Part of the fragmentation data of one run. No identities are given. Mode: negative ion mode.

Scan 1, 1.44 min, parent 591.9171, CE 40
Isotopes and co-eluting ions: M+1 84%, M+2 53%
mz,intensity
59.0138,100
64.0480,73
119.1414,71
253.0644,81

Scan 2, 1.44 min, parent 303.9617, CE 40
mz,intensity
59.0139,79
132.0381,22
177.9682,100
184.0799,24
194.0580,23
302.2903,47

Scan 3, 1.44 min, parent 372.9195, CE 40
mz,intensity
59.0140,100
130.9662,23
168.9142,21
236.9713,29

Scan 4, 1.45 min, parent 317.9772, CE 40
mz,intensity
59.0140,100
141.0172,5
191.9847,8
235.9738,60

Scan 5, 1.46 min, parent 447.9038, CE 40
mz,intensity
143.9311,86
181.9541,91
269.1865,100
440.0998,93

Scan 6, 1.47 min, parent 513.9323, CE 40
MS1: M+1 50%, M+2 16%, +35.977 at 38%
mz,intensity
59.0138,100
61.9113,55
74.2063,53
74.2340,64
77.3885,56
94.7593,58
413.0421,62

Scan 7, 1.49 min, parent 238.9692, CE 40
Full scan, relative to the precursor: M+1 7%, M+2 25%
mz,intensity
59.0140,100
116.9288,32
142.9255,11
176.8959,5
194.9064,27
211.9458,5
220.9022,4

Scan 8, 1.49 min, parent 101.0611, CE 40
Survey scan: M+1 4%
mz,intensity
99.9261,100
100.9263,32
100.9340,26
101.0611,86

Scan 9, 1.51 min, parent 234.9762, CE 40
mz,intensity
59.0140,100
207.9530,5

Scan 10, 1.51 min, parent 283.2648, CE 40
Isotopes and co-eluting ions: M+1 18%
mz,intensity
283.1637,1
283.1898,1
283.2649,100
283.3425,1

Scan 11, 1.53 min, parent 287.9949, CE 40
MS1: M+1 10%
mz,intensity
59.0140,100
63.4099,9
89.8496,9
103.0348,10
158.9400,10

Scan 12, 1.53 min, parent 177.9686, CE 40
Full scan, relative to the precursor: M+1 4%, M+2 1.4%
mz,intensity
59.0140,100
90.9239,4

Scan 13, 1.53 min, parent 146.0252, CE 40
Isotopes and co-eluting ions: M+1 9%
mz,intensity
54.8478,6
55.7394,6
68.8165,7
70.0073,7
111.7295,6
146.0251,100

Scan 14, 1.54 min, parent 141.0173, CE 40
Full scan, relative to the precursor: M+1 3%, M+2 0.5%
mz,intensity
59.0140,100

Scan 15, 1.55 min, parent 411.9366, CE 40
mz,intensity
59.0140,100
91.0317,14
94.0396,14
224.7410,13
234.9763,24
235.9741,90
392.9117,15

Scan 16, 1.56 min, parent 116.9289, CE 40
mz,intensity
99.9261,33
100.9261,2
116.9288,100

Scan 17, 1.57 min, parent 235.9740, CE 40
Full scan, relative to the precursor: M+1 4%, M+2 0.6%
mz,intensity
59.0140,100
191.9845,8
235.9740,4

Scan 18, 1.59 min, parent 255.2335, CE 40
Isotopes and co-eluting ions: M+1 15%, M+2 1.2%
mz,intensity
255.1700,1
255.2337,100
255.3134,1

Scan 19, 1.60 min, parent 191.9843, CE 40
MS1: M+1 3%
mz,intensity
59.0140,100
107.9266,8

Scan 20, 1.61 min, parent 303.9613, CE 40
mz,intensity
59.0138,100
71.8536,64
140.7707,59
199.6649,59
298.7342,71

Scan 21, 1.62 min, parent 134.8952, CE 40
mz,intensity
103.9576,3
134.8950,100

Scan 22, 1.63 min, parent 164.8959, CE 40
mz,intensity
65.3311,4
82.4658,5
93.4687,4
118.9248,9
164.8963,100

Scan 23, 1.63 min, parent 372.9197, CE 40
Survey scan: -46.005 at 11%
mz,intensity
59.0140,100
73.0752,19
145.8542,15
236.9738,33
371.0302,16

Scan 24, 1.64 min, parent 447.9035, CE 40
mz,intensity
159.8887,65
218.9036,64
302.2885,100
334.0165,65
363.8817,100

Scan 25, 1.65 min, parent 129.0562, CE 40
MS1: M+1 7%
mz,intensity
53.1637,86
53.7880,85
59.3315,82
103.8180,100

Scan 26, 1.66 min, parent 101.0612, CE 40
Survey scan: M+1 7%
mz,intensity
99.9262,56
100.9259,32
100.9339,18
101.0611,100

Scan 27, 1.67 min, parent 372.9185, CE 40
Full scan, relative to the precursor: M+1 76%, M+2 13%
mz,intensity
59.0141,100
115.9219,18
236.9744,15
240.9815,17

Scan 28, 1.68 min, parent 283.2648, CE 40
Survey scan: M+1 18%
mz,intensity
70.8153,1
283.2649,100

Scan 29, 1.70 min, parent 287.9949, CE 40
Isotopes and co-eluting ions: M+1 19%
mz,intensity
59.0140,100
59.1207,8
70.4410,9
103.3861,10
108.7634,10
114.1805,8
124.3770,9
141.4052,9
182.2979,8

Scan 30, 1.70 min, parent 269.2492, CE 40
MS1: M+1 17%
mz,intensity
178.0889,8
269.2491,100

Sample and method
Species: Mus musculus
Mass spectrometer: Thermo Q Exactive HF hybrid Orbitrap
Study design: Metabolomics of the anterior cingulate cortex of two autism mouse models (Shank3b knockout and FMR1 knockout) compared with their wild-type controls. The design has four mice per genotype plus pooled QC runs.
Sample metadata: strain: FVB129 (wild-type control for FMR1); material: anterior cingulate cortex; genotype: wild type; sample source: Anterior Cingulate Cortex; chromatography: Reversed phase; Thermo Hypersil GOLD aQ (100 x 2.1mm,1.9um)
Study: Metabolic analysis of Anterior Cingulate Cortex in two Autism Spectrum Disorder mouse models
